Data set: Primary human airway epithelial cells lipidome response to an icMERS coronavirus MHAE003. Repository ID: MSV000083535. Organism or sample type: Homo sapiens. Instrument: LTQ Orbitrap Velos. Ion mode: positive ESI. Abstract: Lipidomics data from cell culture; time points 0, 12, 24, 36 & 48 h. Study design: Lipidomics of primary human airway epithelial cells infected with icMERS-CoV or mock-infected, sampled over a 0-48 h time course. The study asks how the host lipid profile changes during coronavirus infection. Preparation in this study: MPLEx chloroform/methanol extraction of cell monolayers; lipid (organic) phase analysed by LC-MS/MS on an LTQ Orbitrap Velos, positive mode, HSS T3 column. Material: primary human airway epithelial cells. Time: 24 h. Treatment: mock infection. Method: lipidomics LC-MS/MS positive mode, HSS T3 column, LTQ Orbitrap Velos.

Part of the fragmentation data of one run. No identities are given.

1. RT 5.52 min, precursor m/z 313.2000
++++ (above 60% of base peak): m/z 295.293
+++ (25-60%): m/z 253.253 255.205
++ (5-25%): m/z 123.101 137.073 138.074 155.158 181.156 195.172 197.214 207.091 211.199 221.229 225.144 235.256 239.303 257.201 267.253 268.258 271.257 277.273 281.253 296.330 298.345
+ (below 5%): m/z 166.936 177.164 278.338 279.187

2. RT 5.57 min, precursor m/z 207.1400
++++ (above 60% of base peak): m/z 189.224
++ (5-25%): m/z 113.098 133.150 145.107 151.188
+ (below 5%): m/z 119.136 121.068 125.167 139.064

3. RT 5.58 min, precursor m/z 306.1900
++++ (above 60% of base peak): m/z 288.315
+++ (25-60%): m/z 289.203
++ (5-25%): m/z 104.076 185.203 203.252 212.019 213.255 223.278 259.957 261.207 263.087 274.280 278.310
+ (below 5%): m/z 135.146 180.995 223.988 225.241 262.323 297.936

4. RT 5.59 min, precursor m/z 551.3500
++++ (above 60% of base peak): m/z 493.461 533.551
+++ (25-60%): m/z 329.313 343.289 345.423 403.358 419.394 423.460 439.527 457.458 475.487 477.434 495.403 519.465 532.633 534.438
++ (5-25%): m/z 127.104 157.147 215.237 253.277 269.263 271.300 359.390 459.501 487.562 491.549 517.448 523.923

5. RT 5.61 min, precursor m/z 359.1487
++++ (above 60% of base peak): m/z 251.232
+++ (25-60%): m/z 249.186 267.186 341.323
++ (5-25%): m/z 91.105 97.064 105.107 127.069 145.101 201.099 219.151 231.165
+ (below 5%): m/z 342.320

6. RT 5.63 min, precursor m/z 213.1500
++++ (above 60% of base peak): m/z 195.189
++ (5-25%): m/z 153.195 155.166 185.195 196.046
+ (below 5%): m/z 115.155 139.125 181.167

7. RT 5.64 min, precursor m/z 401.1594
++++ (above 60% of base peak): m/z 265.218 383.350
++ (5-25%): m/z 119.105 265.897 384.255
+ (below 5%): m/z 371.402 382.409

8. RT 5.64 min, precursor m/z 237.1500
++++ (above 60% of base peak): m/z 219.221
+++ (25-60%): m/z 179.210
++ (5-25%): m/z 123.162 163.214 195.185 219.908
+ (below 5%): m/z 113.146 125.047 137.084 151.185 159.150 167.216 181.169 195.847 209.238

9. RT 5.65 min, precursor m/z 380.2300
++++ (above 60% of base peak): m/z 335.318
+++ (25-60%): m/z 362.260
++ (5-25%): m/z 88.125 89.108 293.289 334.315 336.121 363.415
+ (below 5%): m/z 292.330 344.424 345.310 348.412

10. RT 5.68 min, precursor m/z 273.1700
++++ (above 60% of base peak): m/z 256.260
+++ (25-60%): m/z 171.170 255.238
++ (5-25%): m/z 183.189 213.229 215.230 227.242 229.224 231.247 237.261 241.249 245.234
+ (below 5%): m/z 172.062 238.280

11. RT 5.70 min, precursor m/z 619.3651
++++ (above 60% of base peak): m/z 369.341 427.413 545.491
+++ (25-60%): m/z 311.270 485.461 487.458 499.509 559.545
++ (5-25%): m/z 195.190 239.260 253.226 255.209 295.337 297.272 313.298 353.376 355.314 371.260 413.350 429.400 441.475 471.519 481.482 527.504 546.093 561.367 587.438 601.531

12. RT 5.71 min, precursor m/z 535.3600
++++ (above 60% of base peak): m/z 255.120
+++ (25-60%): m/z 123.042 123.080 137.057 181.084 195.099 197.115 253.141 255.157 269.136 309.203 311.183 313.163 329.157 329.194
++ (5-25%): m/z 139.073 140.143 197.079 211.132 233.150 239.126 251.164 269.173 271.096 343.178 371.205 387.215 403.226

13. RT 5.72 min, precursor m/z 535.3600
++++ (above 60% of base peak): m/z 459.358 461.414 503.451 517.501
+++ (25-60%): m/z 123.087 211.230 213.265 215.153 229.150 251.233 255.226 269.304 327.335 329.370 343.253 403.396 423.423 441.350 477.433
++ (5-25%): m/z 181.083 253.252 271.329 309.310 387.366 389.374 425.447 475.426 501.454

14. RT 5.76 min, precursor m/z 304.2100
++++ (above 60% of base peak): m/z 286.254 287.295
++ (5-25%): m/z 97.124 123.104 127.007 142.140 159.162 171.154 181.183 183.165 209.259 211.146 227.099 230.254 241.303 245.035 246.189 250.049 258.235 269.302 272.258 273.265
+ (below 5%): m/z 208.255 231.284 243.256 244.231

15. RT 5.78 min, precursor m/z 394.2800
++++ (above 60% of base peak): m/z 376.419
+++ (25-60%): m/z 292.329 377.412
++ (5-25%): m/z 97.106 111.077 113.072 115.138 121.123 123.167 125.122 139.077 157.133 171.203 297.353 346.423 348.393 349.337 358.382 375.451
+ (below 5%): m/z 141.117 143.149 155.193 255.312 313.375 335.413 336.370 343.214 362.338

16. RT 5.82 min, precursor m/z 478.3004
++++ (above 60% of base peak): m/z 375.417 461.456
+++ (25-60%): m/z 160.191 325.253 337.333 366.438 403.406 421.389 460.498
++ (5-25%): m/z 142.119 155.167 233.246 293.268 305.274 320.316 367.449 377.443 384.772 385.401 405.399 416.375 419.464 420.442 433.428 434.441 444.417 447.421 462.368

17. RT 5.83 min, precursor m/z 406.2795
++++ (above 60% of base peak): m/z 389.415
+++ (25-60%): m/z 304.295 320.314 390.369
++ (5-25%): m/z 123.115 141.165 293.288 305.342 317.325 319.350 333.401 334.346 344.392 347.426 349.410 361.327 362.348 371.384 372.373 375.370
+ (below 5%): m/z 225.269 243.172 277.191 307.385 310.360 320.949 329.173 335.298

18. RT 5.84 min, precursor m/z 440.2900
++++ (above 60% of base peak): m/z 422.413
+++ (25-60%): m/z 423.341
++ (5-25%): m/z 99.035 123.087 305.333 308.169 324.260 338.352 342.405 352.382 366.336 377.374 380.455 382.449 395.485 404.475 405.351 408.369 421.663
+ (below 5%): m/z 97.115 169.093 208.202 268.288 307.026 320.388 364.449 394.767 424.232

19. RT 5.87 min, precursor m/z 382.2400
++++ (above 60% of base peak): m/z 364.374
+++ (25-60%): m/z 337.349 365.366
++ (5-25%): m/z 99.118 123.131 231.258 241.190 242.231 304.312 305.347 308.357 319.362 322.265 347.370 363.755 367.373
+ (below 5%): m/z 113.088 125.060 279.347 288.975 321.381 324.271 329.385 338.308

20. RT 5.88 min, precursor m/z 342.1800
++++ (above 60% of base peak): m/z 297.208 324.242 325.264
+++ (25-60%): m/z 307.306
++ (5-25%): m/z 92.093 140.032 155.083 220.249 228.206 233.152 236.238 243.279 244.296 258.325 261.262 265.227 266.242 268.327 279.256 285.328 310.262
+ (below 5%): m/z 100.112 183.184 186.234 239.275 242.290 249.229 251.266

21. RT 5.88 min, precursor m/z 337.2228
++++ (above 60% of base peak): m/z 293.205
++ (5-25%): m/z 140.107 193.133 226.129 292.202 306.253
+ (below 5%): m/z 254.112

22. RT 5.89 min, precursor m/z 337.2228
++++ (above 60% of base peak): m/z 293.293
+++ (25-60%): m/z 306.344 321.276
++ (5-25%): m/z 292.294 320.287
+ (below 5%): m/z 294.201

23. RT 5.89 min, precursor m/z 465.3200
++++ (above 60% of base peak): m/z 156.138 174.149
++ (5-25%): m/z 128.107 140.143 146.117 292.202 402.238
+ (below 5%): m/z 98.097 99.044 111.081 113.060 123.080 243.863

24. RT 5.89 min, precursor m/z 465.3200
++++ (above 60% of base peak): m/z 447.516
+++ (25-60%): m/z 292.350
++ (5-25%): m/z 156.107 407.423 420.427 433.444 446.709 448.381
+ (below 5%): m/z 156.905 175.141 293.217 389.394 419.456

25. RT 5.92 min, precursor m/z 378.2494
++++ (above 60% of base peak): m/z 360.228
+++ (25-60%): m/z 292.201
++ (5-25%): m/z 140.143 239.198 262.119 303.187 332.233
+ (below 5%): m/z 101.874 105.952 106.916 113.060 123.081 266.208

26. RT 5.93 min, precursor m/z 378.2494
++++ (above 60% of base peak): m/z 292.275 360.334 361.274
++ (5-25%): m/z 99.083 123.127 141.069 239.236 265.287 315.281 332.346 333.240 343.284 346.182
+ (below 5%): m/z 97.071 113.140 125.159 129.081 276.273 277.347 294.271 359.394

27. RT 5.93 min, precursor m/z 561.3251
++++ (above 60% of base peak): m/z 369.367 429.410 487.450 501.500
+++ (25-60%): m/z 253.205 311.278 427.418
++ (5-25%): m/z 181.145 195.154 197.158 237.230 239.250 255.212 295.245 297.249 313.250 353.410 355.330 371.333 383.348 413.435 423.454 428.428 441.423 445.404 503.459 529.464 543.513

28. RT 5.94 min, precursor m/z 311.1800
++++ (above 60% of base peak): m/z 293.270
++ (5-25%): m/z 123.120 138.079 140.143 149.185 153.061 165.012 222.258 223.284 237.282 251.290 253.316 255.173 279.288 294.215
+ (below 5%): m/z 113.142 139.147 151.103 179.191 181.229 198.255

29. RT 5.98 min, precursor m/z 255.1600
++++ (above 60% of base peak): m/z 195.174 237.218
+++ (25-60%): m/z 123.123 154.164
++ (5-25%): m/z 125.150 137.104 141.142 143.168 155.203 181.092 197.196 209.168 219.202 221.217 223.196 236.225 238.186 240.233
+ (below 5%): m/z 99.111 102.107 113.125 159.194 167.129 177.190 179.211 199.190 213.144 225.246

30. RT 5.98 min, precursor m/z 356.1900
++++ (above 60% of base peak): m/z 338.326 339.266
+++ (25-60%): m/z 293.269 311.284
++ (5-25%): m/z 138.120 171.173 183.237 228.219 237.301 254.239 279.314 281.332 295.340 297.262 298.269 299.237 300.333 309.340 320.306 321.311 324.323 326.395 327.388 337.283 340.200 341.420
+ (below 5%): m/z 97.130 240.276

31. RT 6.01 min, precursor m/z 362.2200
++++ (above 60% of base peak): m/z 344.366 345.300
+++ (25-60%): m/z 299.247
++ (5-25%): m/z 101.103 109.077 113.089 121.158 125.112 127.137 139.159 140.149 157.114 167.204 169.175 199.143 209.200 227.282 232.289 253.232 255.312 267.246 269.194 271.247 287.359 317.274 327.301 330.399
+ (below 5%): m/z 284.248

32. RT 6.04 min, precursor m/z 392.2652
++++ (above 60% of base peak): m/z 292.337 329.298
+++ (25-60%): m/z 373.418 374.420
++ (5-25%): m/z 99.079 123.094 141.013 289.324 290.308 293.317 295.308 307.352 341.353 347.411 375.315
+ (below 5%): m/z 111.149 121.123 125.131 171.200 313.212 330.192 332.332

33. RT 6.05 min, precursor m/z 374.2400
++++ (above 60% of base peak): m/z 311.345 356.386 357.326
+++ (25-60%): m/z 291.358 329.368 339.260
++ (5-25%): m/z 99.027 109.132 113.133 153.053 167.200 169.144 171.201 183.110 185.176 251.313 255.226 269.224 271.322 273.306 293.313 297.118 300.332 310.711 312.174 328.664 340.274 342.326

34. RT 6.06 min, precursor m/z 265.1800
++++ (above 60% of base peak): m/z 247.265
+++ (25-60%): m/z 233.251
++ (5-25%): m/z 123.103 129.113 137.141 149.148 153.142 195.197 207.209 219.259 223.138 229.279 232.226 234.265 237.260 248.120
+ (below 5%): m/z 127.155 167.128 169.106 177.223 191.061 201.198 203.252 209.214 221.210

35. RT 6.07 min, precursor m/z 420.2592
++++ (above 60% of base peak): m/z 375.336
+++ (25-60%): m/z 402.373
++ (5-25%): m/z 123.136 320.277 321.288 323.332 341.298 357.247 362.268 374.349 385.296 401.478 403.302
+ (below 5%): m/z 99.061 113.070 115.149 125.124 141.131 157.145 169.195 171.090 257.230 332.383 336.358 339.319 343.237 360.432 388.441

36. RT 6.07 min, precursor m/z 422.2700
++++ (above 60% of base peak): m/z 377.389
+++ (25-60%): m/z 376.421
++ (5-25%): m/z 364.367 404.398 405.369
+ (below 5%): m/z 123.077 334.331 335.340 359.410 378.015 386.410 387.401 390.353

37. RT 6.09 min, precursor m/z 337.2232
++++ (above 60% of base peak): m/z 292.314 320.278
++ (5-25%): m/z 253.192 319.279 320.906
+ (below 5%): m/z 252.269

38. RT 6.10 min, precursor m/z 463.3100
++++ (above 60% of base peak): m/z 445.435
+++ (25-60%): m/z 157.204 369.353 387.329 400.365 405.411 418.352 446.376
++ (5-25%): m/z 99.121 137.123 197.232 215.195 253.198 255.290 271.332 273.182 320.317 329.311 334.312 353.230 361.306 368.735 389.419 399.391 417.474 428.409 429.524 431.450

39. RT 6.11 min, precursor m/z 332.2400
++++ (above 60% of base peak): m/z 169.116
+++ (25-60%): m/z 113.106 151.182 258.313 269.214 314.353 315.316
++ (5-25%): m/z 169.936 211.131 219.252 286.290 287.287 297.296
+ (below 5%): m/z 125.102 129.126 209.165 272.306 276.308

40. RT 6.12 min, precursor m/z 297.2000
++++ (above 60% of base peak): m/z 279.278
+++ (25-60%): m/z 196.158 265.259
++ (5-25%): m/z 169.189 195.178 196.943 219.221 223.248 237.252 253.270 280.211
+ (below 5%): m/z 102.069 163.196 183.206 233.296 241.223 255.298 267.310 269.261

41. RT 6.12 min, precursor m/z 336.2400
++++ (above 60% of base peak): m/z 252.134
++ (5-25%): m/z 151.050 207.112 317.205 318.183
+ (below 5%): m/z 224.139 261.142 308.195

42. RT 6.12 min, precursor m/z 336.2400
++++ (above 60% of base peak): m/z 318.296
+++ (25-60%): m/z 252.196
++ (5-25%): m/z 308.271
+ (below 5%): m/z 273.263 319.227

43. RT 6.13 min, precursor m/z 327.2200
++++ (above 60% of base peak): m/z 295.354 309.355
+++ (25-60%): m/z 267.307
++ (5-25%): m/z 113.153 123.114 177.145 195.200 201.221 209.248 227.205 251.224 253.290 259.065 269.268 281.287 282.354 310.295
+ (below 5%): m/z 109.150 133.141 151.139 153.049 167.014 181.231 221.201 223.270 224.966 297.344 299.355

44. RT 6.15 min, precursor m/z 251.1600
++++ (above 60% of base peak): m/z 233.223
+++ (25-60%): m/z 123.119
++ (5-25%): m/z 129.127 140.151 149.123 175.179 179.199 187.214 191.247 193.186 195.203 205.217 209.125 215.240 223.272 234.157
+ (below 5%): m/z 113.132 150.119 151.125 154.172 173.224 177.186 219.201

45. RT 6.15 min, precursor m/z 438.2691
++++ (above 60% of base peak): m/z 293.205
+++ (25-60%): m/z 292.202
++ (5-25%): m/z 140.143 375.248 393.258
+ (below 5%): m/z 104.107

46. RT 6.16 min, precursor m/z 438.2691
++++ (above 60% of base peak): m/z 393.449
+++ (25-60%): m/z 392.407
++ (5-25%): m/z 420.459 421.410
+ (below 5%): m/z 336.416 387.238 394.734 406.406

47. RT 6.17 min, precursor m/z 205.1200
++++ (above 60% of base peak): m/z 187.201
+++ (25-60%): m/z 163.160
++ (5-25%): m/z 135.181 159.137 161.135 163.888 187.957
+ (below 5%): m/z 123.155

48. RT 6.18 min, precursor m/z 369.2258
++++ (above 60% of base peak): m/z 351.354
+++ (25-60%): m/z 295.284 309.311 311.301 337.327 352.369 354.362
++ (5-25%): m/z 123.016 177.216 181.133 183.234 197.241 235.237 237.240 239.179 251.314 253.244 255.255 256.299 281.275 293.218 296.309 312.185 323.352 324.356 327.326 333.376 341.286

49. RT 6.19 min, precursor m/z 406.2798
++++ (above 60% of base peak): m/z 304.238 388.373
+++ (25-60%): m/z 360.285 361.264 389.284
++ (5-25%): m/z 97.086 99.065 113.092 123.125 127.129 155.155 157.079 276.273 292.356 330.390 332.396 343.323 346.366 359.435 370.441 371.388 387.353
+ (below 5%): m/z 111.129 137.167 153.125 303.196 348.313 374.344

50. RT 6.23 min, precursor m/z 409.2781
++++ (above 60% of base peak): m/z 392.414
++ (5-25%): m/z 333.396 334.369 336.375 360.403 361.408 364.424 393.123
+ (below 5%): m/z 123.150 335.369 362.428

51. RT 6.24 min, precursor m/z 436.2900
++++ (above 60% of base peak): m/z 391.430 418.439
+++ (25-60%): m/z 373.402
++ (5-25%): m/z 292.335 376.379 378.456 390.323 392.450 401.405 404.316 419.484
+ (below 5%): m/z 111.114 113.060 157.113 173.026 335.408 374.269 377.455 379.392 385.447 393.445 400.488
